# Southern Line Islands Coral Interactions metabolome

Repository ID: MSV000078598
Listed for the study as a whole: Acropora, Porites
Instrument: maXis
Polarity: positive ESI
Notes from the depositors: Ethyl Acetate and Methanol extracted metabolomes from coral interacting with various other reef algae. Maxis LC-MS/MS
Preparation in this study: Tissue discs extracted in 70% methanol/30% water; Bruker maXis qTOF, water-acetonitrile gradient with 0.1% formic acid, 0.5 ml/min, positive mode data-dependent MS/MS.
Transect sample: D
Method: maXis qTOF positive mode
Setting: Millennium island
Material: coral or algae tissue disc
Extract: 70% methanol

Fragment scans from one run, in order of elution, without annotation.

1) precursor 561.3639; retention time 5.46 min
```text
104.109;52
133.103;43
155.059;45
171.103;39
223.018;48
227.064;48
259.890;51
264.123;50
293.184;61
307.777;60
317.131;46
321.110;49
350.876;43
352.100;42
357.931;41
397.032;60
401.060;47
415.075;42
429.855;43
433.199;46
434.821;41
435.809;58
436.786;40
445.817;54
446.914;68
526.088;46
547.329;49
561.363;100
```

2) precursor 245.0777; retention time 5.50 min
```text
97.062;37
121.006;30
127.012;27
127.034;24
127.074;100
127.911;26
135.050;31
136.075;46
140.954;32
153.088;37
156.976;33
158.108;30
163.995;35
169.019;38
170.058;38
173.079;38
174.972;27
177.933;30
187.039;26
188.979;35
189.100;36
191.940;42
198.932;30
206.109;28
216.908;31
230.109;42
232.859;27
234.886;35
```

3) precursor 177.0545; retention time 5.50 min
```text
73.957;26
100.953;31
101.947;33
116.929;36
117.067;36
120.921;27
120.951;44
121.028;100
122.947;39
124.073;24
134.942;42
138.951;39
140.963;63
142.017;43
147.977;38
149.020;37
156.959;33
157.958;32
159.090;43
160.094;29
174.974;28
```

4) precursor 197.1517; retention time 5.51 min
```text
96.993;25
97.007;15
110.098;37
116.932;40
120.951;47
128.948;39
134.945;39
138.952;80
139.954;41
140.964;43
141.982;14
152.955;41
156.971;43
157.960;90
166.945;34
174.974;100
184.027;33
191.916;6
```

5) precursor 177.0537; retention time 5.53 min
```text
49.936;42
67.013;38
92.057;36
96.936;35
100.953;40
114.951;35
115.956;37
117.065;48
118.959;43
120.947;43
121.028;100
123.048;45
134.940;38
135.099;47
138.948;51
138.965;38
139.949;37
141.064;39
144.837;56
148.118;51
149.023;54
155.963;39
156.092;41
156.968;67
157.965;35
160.109;48
174.966;71
174.984;44
```

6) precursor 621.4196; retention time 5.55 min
```text
144.074;10
219.138;9
241.072;8
304.889;8
307.142;9
313.128;11
327.850;8
337.097;9
345.136;8
379.200;7
381.230;9
389.191;9
392.828;9
399.252;9
409.011;9
418.838;8
437.205;8
437.220;12
439.828;11
440.195;7
481.728;9
491.506;7
499.867;8
514.430;9
539.807;12
602.900;7
619.390;9
621.417;100
```

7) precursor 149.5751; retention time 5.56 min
```text
98.959;25
105.067;33
106.989;35
107.918;30
113.878;48
116.931;50
116.966;54
116.989;48
118.967;34
119.059;32
120.051;60
120.075;47
121.023;37
124.003;79
133.003;56
133.080;52
134.947;44
136.975;45
138.020;100
147.021;38
148.052;12
```

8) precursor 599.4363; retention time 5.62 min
```text
117.090;100
133.984;31
172.138;28
174.115;27
191.108;24
219.168;26
223.137;26
301.130;31
319.198;29
340.188;26
359.254;27
399.443;40
409.140;29
426.083;36
437.196;40
438.178;27
445.494;33
447.369;33
508.785;26
516.780;34
523.699;28
537.793;25
538.232;28
542.234;27
546.738;28
550.743;33
570.303;26
582.252;33
```

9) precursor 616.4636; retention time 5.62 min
```text
111.082;75
117.092;70
118.092;83
133.085;70
175.132;100
223.095;79
233.168;72
253.091;94
261.120;85
266.172;64
287.022;83
293.052;75
326.179;66
335.138;70
359.153;81
359.262;70
362.271;81
409.808;75
410.284;83
438.189;64
483.312;70
526.919;70
536.262;79
538.772;89
557.245;83
558.825;68
583.290;72
614.340;75
```

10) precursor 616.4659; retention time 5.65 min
```text
99.052;47
117.088;57
133.085;64
222.154;52
248.938;49
249.887;55
276.925;42
308.171;44
336.187;54
365.205;54
366.884;55
399.988;47
404.811;43
420.881;57
437.192;100
438.184;74
447.870;53
471.461;56
476.135;54
480.270;45
490.906;49
522.564;40
523.379;56
531.180;44
532.810;40
537.266;46
596.407;49
614.537;42
```

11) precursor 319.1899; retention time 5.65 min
```text
99.989;32
111.079;27
112.988;31
122.077;33
127.073;24
139.075;30
145.096;14
146.092;22
174.094;22
180.948;23
188.145;35
189.045;22
192.981;38
208.919;25
209.150;100
210.159;34
214.053;23
219.182;17
224.870;24
249.104;20
253.008;21
262.173;31
269.226;26
274.911;20
287.119;27
301.137;19
302.087;24
317.174;23
```

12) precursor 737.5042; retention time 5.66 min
```text
171.139;58
226.943;45
253.135;44
317.854;60
321.284;44
323.214;76
337.060;50
340.129;45
380.263;44
412.803;73
421.183;66
426.843;53
433.075;48
437.197;100
440.312;50
443.957;84
447.234;44
448.274;52
452.989;47
456.066;53
464.859;44
527.997;55
528.564;85
556.225;48
598.694;56
646.181;48
693.995;50
735.392;73
```

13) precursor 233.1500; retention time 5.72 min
```text
107.078;25
110.104;42
121.041;27
121.091;45
124.004;32
130.988;52
134.940;38
148.925;39
155.052;61
160.067;53
160.084;63
164.924;27
173.061;31
175.080;37
176.939;35
183.019;53
183.207;13
184.984;45
188.071;100
192.967;40
200.939;40
```

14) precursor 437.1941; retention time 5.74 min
```text
115.126;10
197.951;14
210.187;14
211.189;9
223.122;12
247.030;16
253.142;10
263.131;10
263.995;11
280.037;14
287.926;10
293.222;13
293.989;13
307.156;10
307.236;12
312.882;9
315.072;10
335.805;11
374.206;9
387.446;12
396.018;9
402.097;9
406.242;12
419.242;10
434.253;9
435.190;10
435.235;11
437.193;100
```

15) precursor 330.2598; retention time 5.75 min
```text
95.087;50
97.063;63
105.071;60
110.977;43
129.052;68
133.067;35
138.131;62
152.063;52
159.118;68
183.064;80
212.121;48
213.960;17
226.150;68
231.025;85
240.862;57
251.909;90
258.887;83
262.876;53
274.991;60
279.129;65
290.899;88
291.918;83
296.314;45
301.075;100
308.899;57
308.937;80
328.200;68
```

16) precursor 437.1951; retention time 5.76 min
```text
107.088;21
121.063;20
133.964;16
207.047;24
217.072;24
225.104;18
226.950;20
228.262;22
236.162;16
244.895;18
263.218;17
277.161;18
292.915;17
294.095;20
302.098;21
303.109;35
305.021;18
305.199;21
310.282;20
313.893;20
324.809;16
350.865;19
361.196;17
375.709;23
376.844;20
380.710;19
391.114;16
437.195;100
```

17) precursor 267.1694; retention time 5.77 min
```text
50.077;22
98.984;100
98.999;33
105.065;21
107.086;28
109.098;8
115.039;8
129.012;25
133.101;17
133.950;17
134.991;25
139.108;23
145.067;24
158.185;22
176.056;25
179.039;26
181.101;23
182.992;22
184.835;9
194.910;32
197.984;14
211.131;20
215.872;16
216.934;13
223.116;19
228.906;28
235.102;21
255.020;16
```

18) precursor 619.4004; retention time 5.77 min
```text
123.040;35
139.954;32
184.068;28
262.889;32
263.180;34
285.954;32
313.205;27
355.210;33
357.758;31
387.047;29
398.033;34
421.192;31
428.993;31
437.192;72
438.203;39
451.411;47
454.181;31
466.720;30
468.842;29
485.225;30
487.025;38
487.192;31
489.210;28
522.984;35
548.793;35
555.049;38
558.294;38
619.397;100
```

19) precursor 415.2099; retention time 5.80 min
```text
119.083;100
120.088;24
123.046;31
131.004;34
131.086;30
131.978;26
133.065;58
134.068;22
165.006;28
165.049;31
185.157;21
215.176;21
221.075;22
228.060;27
233.068;23
244.138;24
258.029;23
275.083;23
298.900;21
299.206;27
306.044;22
327.036;27
327.162;25
343.264;23
349.375;27
369.191;28
372.111;27
403.403;25
```

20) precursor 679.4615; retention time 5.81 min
```text
123.123;5
135.048;8
140.109;8
165.085;7
195.102;6
218.920;6
255.169;7
265.120;8
289.149;5
291.112;5
343.131;6
378.851;5
380.162;5
405.227;5
411.199;5
421.052;5
434.779;5
437.188;10
447.196;5
450.092;5
453.154;5
484.212;6
564.976;5
581.852;5
602.787;6
623.361;7
632.272;5
679.462;100
```

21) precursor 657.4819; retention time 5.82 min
```text
91.055;34
117.087;100
127.070;38
175.141;43
213.119;39
233.171;30
233.810;42
260.056;30
311.169;46
338.098;30
374.109;37
378.069;46
386.952;46
391.050;30
391.235;38
418.133;30
435.181;37
437.189;34
439.201;32
476.222;35
490.954;38
529.562;44
530.809;34
540.746;29
541.232;38
566.387;38
579.186;31
623.286;42
```

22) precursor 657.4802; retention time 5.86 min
```text
115.073;77
117.088;100
121.096;35
135.143;29
193.141;32
221.072;31
233.092;33
299.877;39
322.173;31
351.157;43
365.190;31
369.160;31
376.098;39
377.010;32
410.767;36
437.194;34
444.871;36
447.162;31
456.959;31
486.563;36
491.934;36
503.469;32
508.784;34
520.950;30
521.782;36
544.943;32
570.825;36
625.380;44
```

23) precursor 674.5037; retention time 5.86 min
```text
105.132;54
111.081;38
117.090;75
149.139;40
157.121;51
176.130;52
203.179;50
214.245;43
231.151;38
233.172;100
276.015;45
293.208;37
337.140;40
353.198;47
371.438;46
407.314;42
411.963;39
413.268;37
437.172;58
454.167;37
541.255;49
557.484;43
573.714;39
589.090;43
589.574;42
593.369;54
596.738;45
603.017;37
```

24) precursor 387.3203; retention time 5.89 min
```text
105.067;48
112.051;60
115.092;100
116.066;51
123.084;51
133.097;51
146.059;54
147.917;63
163.036;58
169.083;54
177.026;49
181.023;73
184.111;50
202.213;54
217.110;50
219.068;60
225.014;65
256.927;61
259.169;74
265.049;54
265.938;68
288.798;51
297.147;49
299.895;50
328.203;60
329.170;49
341.235;52
372.187;52
```

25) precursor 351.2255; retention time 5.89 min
```text
94.077;40
101.057;45
105.073;39
135.049;76
138.058;39
147.117;46
165.055;44
166.133;49
181.078;44
188.118;47
198.977;38
217.095;40
233.114;47
235.124;38
238.908;55
239.157;48
239.197;50
255.160;37
289.133;47
289.163;40
297.882;100
311.967;48
317.277;37
319.710;51
330.204;40
342.210;49
349.168;40
349.189;79
```

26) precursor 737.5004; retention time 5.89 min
```text
185.095;28
219.188;24
233.196;26
250.895;17
307.183;22
321.213;18
323.153;22
326.090;16
351.219;23
363.173;24
373.944;26
407.161;26
437.190;100
453.154;24
460.207;20
484.783;19
521.305;20
524.364;19
532.296;37
549.156;20
586.982;23
659.275;21
690.733;19
690.869;19
691.314;17
705.388;32
734.459;17
737.503;41
```

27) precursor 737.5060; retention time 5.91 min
```text
132.982;27
140.086;22
205.042;24
305.212;22
329.055;22
390.862;22
437.191;63
447.832;21
451.221;27
487.139;20
504.985;35
520.747;25
522.597;31
530.269;29
561.812;25
571.353;30
572.810;22
576.895;23
590.256;22
621.802;20
636.991;20
638.947;24
644.892;24
660.385;25
664.939;20
721.309;20
735.442;24
737.502;100
```

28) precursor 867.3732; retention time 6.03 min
```text
160.028;4
179.058;5
307.228;4
320.268;4
342.243;4
394.343;5
398.484;6
422.974;4
424.307;4
437.186;3
438.194;6
451.178;4
453.069;3
453.164;100
454.163;44
455.166;14
455.228;4
456.159;3
456.493;3
457.174;4
468.458;4
563.742;4
592.695;4
596.762;3
751.623;5
771.970;4
773.088;3
824.935;4
```

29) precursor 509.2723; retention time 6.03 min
```text
86.901;26
115.081;24
124.110;20
133.085;24
171.024;20
191.149;25
194.074;25
211.093;22
235.129;19
239.178;20
240.954;23
259.069;23
269.134;25
281.945;22
284.924;19
286.947;19
303.095;22
308.265;24
312.206;22
344.906;19
347.302;19
380.410;25
427.242;20
438.830;22
462.164;21
463.255;21
507.241;24
509.268;100
```

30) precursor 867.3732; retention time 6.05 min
```text
215.047;12
257.106;6
329.723;8
357.931;9
389.191;7
437.184;9
441.009;7
449.286;7
452.879;7
453.163;100
454.169;32
455.183;11
456.312;6
509.260;7
579.823;9
593.417;7
640.909;8
672.298;8
686.924;9
704.077;8
720.677;7
742.870;7
744.395;8
766.616;7
780.877;8
790.797;6
821.480;7
864.452;6
```

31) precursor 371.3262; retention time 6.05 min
```text
99.040;22
109.102;20
111.041;15
114.088;15
117.069;16
123.114;20
129.043;16
136.921;16
145.098;18
158.097;15
163.142;18
193.033;24
194.904;15
205.093;18
207.939;16
211.221;18
236.144;21
237.105;16
241.805;16
268.260;100
269.255;49
293.122;16
296.907;16
298.748;23
301.147;16
311.886;17
315.093;24
332.141;16
```

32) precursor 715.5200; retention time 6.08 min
```text
99.080;31
117.092;100
125.054;39
135.053;36
175.131;47
207.136;30
217.131;56
233.171;39
267.202;34
279.208;31
305.219;32
347.184;33
349.256;36
368.732;34
381.191;31
406.206;47
407.246;31
428.869;34
435.208;36
437.191;80
481.720;52
510.519;30
591.940;36
612.240;36
615.016;33
640.265;31
713.303;36
713.382;35
```

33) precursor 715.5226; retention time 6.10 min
```text
102.084;48
117.087;75
119.085;32
146.984;34
159.138;36
175.133;100
176.135;41
184.911;34
192.067;34
233.168;39
285.130;42
351.216;36
353.147;41
363.219;33
373.125;41
379.922;52
389.066;34
397.203;47
402.253;36
408.295;33
431.210;38
444.213;44
490.858;34
514.141;32
528.931;36
580.265;42
637.112;33
649.292;32
```

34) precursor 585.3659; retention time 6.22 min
```text
111.079;52
117.086;42
196.068;50
279.153;36
289.014;41
301.147;37
307.148;43
319.180;41
323.260;36
331.266;41
333.968;35
337.155;37
339.109;38
347.068;42
414.082;38
423.308;100
457.214;37
458.709;63
479.272;37
510.271;40
521.718;38
525.278;44
526.284;40
529.050;41
538.527;45
555.662;38
556.465;38
567.321;47
```

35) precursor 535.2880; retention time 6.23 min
```text
104.105;13
132.102;15
134.102;13
155.012;14
187.142;13
191.111;17
193.122;15
207.807;13
219.170;13
223.095;17
233.190;14
242.902;13
245.149;13
257.195;17
267.188;15
306.184;14
306.211;12
329.900;13
359.408;17
369.144;14
385.825;13
391.983;13
404.807;14
406.053;13
428.201;12
463.195;13
524.709;16
535.282;100
```

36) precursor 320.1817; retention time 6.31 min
```text
98.971;28
107.084;41
112.990;35
125.084;36
133.067;40
134.940;38
137.094;100
141.011;36
142.951;54
144.827;27
150.050;30
155.119;37
164.100;41
181.101;36
181.986;40
185.082;50
201.038;31
203.046;42
212.156;49
217.099;37
234.910;35
261.101;35
263.219;38
274.048;43
290.031;41
291.174;36
297.096;38
299.882;47
```

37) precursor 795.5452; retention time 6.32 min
```text
176.135;10
178.111;9
207.134;9
242.279;12
242.902;9
251.173;9
293.171;15
378.210;9
415.051;9
437.201;10
443.207;9
453.003;11
465.749;11
471.890;10
497.056;12
567.331;9
578.670;14
606.248;10
606.640;13
648.253;9
673.218;12
675.534;10
677.361;10
693.656;12
715.309;11
792.507;9
792.563;9
795.536;100
```

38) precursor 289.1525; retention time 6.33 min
```text
97.989;78
105.004;58
118.918;59
121.067;71
125.001;62
131.001;100
131.050;87
136.926;86
147.040;78
148.103;71
149.013;78
153.034;59
161.105;65
163.016;70
165.011;58
167.099;90
180.960;74
184.071;59
187.145;59
188.026;58
191.037;78
195.907;65
198.969;58
240.100;58
249.175;94
250.196;61
257.135;74
258.221;78
```

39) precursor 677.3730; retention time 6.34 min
```text
78.078;36
123.084;31
135.118;24
163.072;31
204.072;39
239.241;26
242.276;24
263.115;24
271.170;24
309.130;28
321.960;24
332.661;24
335.211;25
337.277;65
349.093;24
352.863;24
372.057;25
377.169;26
394.847;27
397.184;30
407.042;29
409.841;25
422.286;27
494.238;24
552.881;30
585.277;36
656.132;25
677.368;100
```

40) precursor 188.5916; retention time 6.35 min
```text
105.069;74
113.957;52
116.970;56
117.963;47
121.063;58
129.061;79
130.051;27
133.975;100
134.935;64
136.957;45
138.068;80
140.070;77
142.013;76
142.058;67
146.018;53
147.071;76
151.012;64
154.142;38
156.038;58
156.077;56
159.073;74
165.088;89
168.949;32
174.131;33
175.020;64
175.927;24
177.082;73
```

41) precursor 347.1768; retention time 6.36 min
```text
68.043;23
135.023;21
147.030;28
148.040;20
161.130;21
165.091;22
190.021;23
195.100;22
209.046;24
235.035;21
235.130;38
245.105;53
246.105;36
247.064;25
263.119;38
264.117;22
272.082;22
281.121;24
289.149;26
291.112;21
297.105;21
299.140;23
301.155;28
327.155;25
327.343;24
331.258;21
345.207;21
347.180;100
```

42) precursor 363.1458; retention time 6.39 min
```text
107.082;23
111.006;27
113.003;34
123.042;30
157.011;31
172.943;28
192.951;24
201.074;22
217.160;26
221.046;27
251.126;28
254.944;31
259.101;25
267.085;31
276.985;25
278.222;26
292.946;27
300.868;22
305.138;28
317.143;100
318.142;30
321.392;35
332.824;23
335.153;55
336.151;49
357.149;25
361.240;30
361.344;27
```

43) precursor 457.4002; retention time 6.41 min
```text
97.099;21
112.072;21
116.070;41
131.086;20
135.039;19
175.072;19
176.079;25
177.169;26
230.143;38
233.077;22
265.093;22
280.094;23
286.198;58
292.115;19
292.959;26
300.294;25
307.166;20
313.258;19
315.107;21
337.045;21
342.257;39
343.145;20
380.314;48
398.325;49
399.331;29
410.279;22
417.214;21
457.400;100
```

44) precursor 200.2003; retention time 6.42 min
```text
101.953;28
112.999;46
116.976;35
119.015;40
122.944;71
123.953;34
124.048;11
133.053;37
133.099;36
134.942;31
138.947;52
138.964;39
140.062;24
140.961;36
143.048;39
149.115;40
155.903;35
156.961;100
157.068;43
157.962;29
158.972;59
168.961;38
173.105;36
174.990;49
176.977;32
190.061;25
191.912;28
195.992;34
```

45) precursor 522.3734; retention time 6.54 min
```text
111.048;16
127.108;16
179.114;18
184.072;47
185.071;33
221.152;18
233.193;16
235.123;16
236.142;24
237.265;16
242.281;22
249.183;17
253.928;19
256.301;17
263.131;24
269.125;19
277.150;18
293.211;16
319.009;19
321.121;16
337.042;17
352.212;18
360.194;17
379.844;17
398.835;21
410.401;16
520.347;18
522.379;100
```

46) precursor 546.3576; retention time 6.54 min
```text
79.994;22
104.108;20
158.962;20
176.979;26
184.072;100
185.071;21
242.285;20
243.287;22
253.142;27
258.119;21
291.187;23
301.144;21
303.178;22
304.203;31
316.196;22
317.124;22
318.274;23
331.232;21
339.176;30
370.960;31
398.433;20
461.365;27
461.664;24
486.278;20
487.317;26
489.258;25
490.474;31
544.325;25
```

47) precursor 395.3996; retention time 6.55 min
```text
95.101;34
107.086;39
121.164;37
123.037;38
128.079;42
140.143;100
156.027;42
165.131;41
213.099;45
216.176;53
222.896;33
225.071;35
227.061;37
231.025;37
249.079;36
257.154;38
261.111;34
263.881;49
289.167;43
296.362;47
302.205;32
305.863;41
309.102;33
321.395;40
345.883;47
352.948;46
361.260;42
378.403;34
```

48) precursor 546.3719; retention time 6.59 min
```text
129.045;10
130.103;10
131.063;11
159.128;10
169.086;11
184.071;100
185.078;31
186.071;11
242.279;10
246.086;13
256.303;11
269.198;13
275.196;10
279.152;11
304.203;16
307.177;10
307.201;10
320.162;10
339.205;10
410.982;11
437.190;13
438.781;10
441.296;11
441.458;11
455.191;10
488.313;10
544.323;10
546.378;46
```

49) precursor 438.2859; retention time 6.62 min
```text
121.065;19
133.060;16
149.130;17
152.078;16
155.104;15
165.088;16
222.929;20
231.134;19
243.001;15
258.280;34
266.282;24
280.154;16
285.147;16
298.109;19
298.917;18
310.851;19
326.874;16
343.168;18
351.115;18
355.132;22
369.268;18
377.200;16
379.275;17
383.250;21
385.002;21
435.286;26
436.346;19
438.286;100
```

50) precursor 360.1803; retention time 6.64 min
```text
97.064;62
109.096;70
121.102;74
147.035;77
149.096;61
155.037;79
164.922;61
171.061;61
193.073;65
193.092;89
200.919;65
201.119;71
203.065;64
228.061;74
259.060;88
261.146;82
279.152;73
286.072;67
294.085;73
296.027;100
299.905;77
302.915;79
305.171;62
306.274;67
322.020;67
340.710;74
343.227;64
357.260;74
```

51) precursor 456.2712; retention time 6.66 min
```text
109.098;33
115.083;32
116.061;41
123.044;33
133.094;30
163.148;31
173.202;30
228.091;29
230.150;30
236.166;31
237.105;30
243.116;44
248.129;36
262.051;29
271.133;35
277.210;36
286.193;40
294.754;38
298.965;31
342.254;59
363.329;30
391.291;33
391.874;30
396.283;31
415.270;33
419.764;32
424.265;32
456.272;100
```
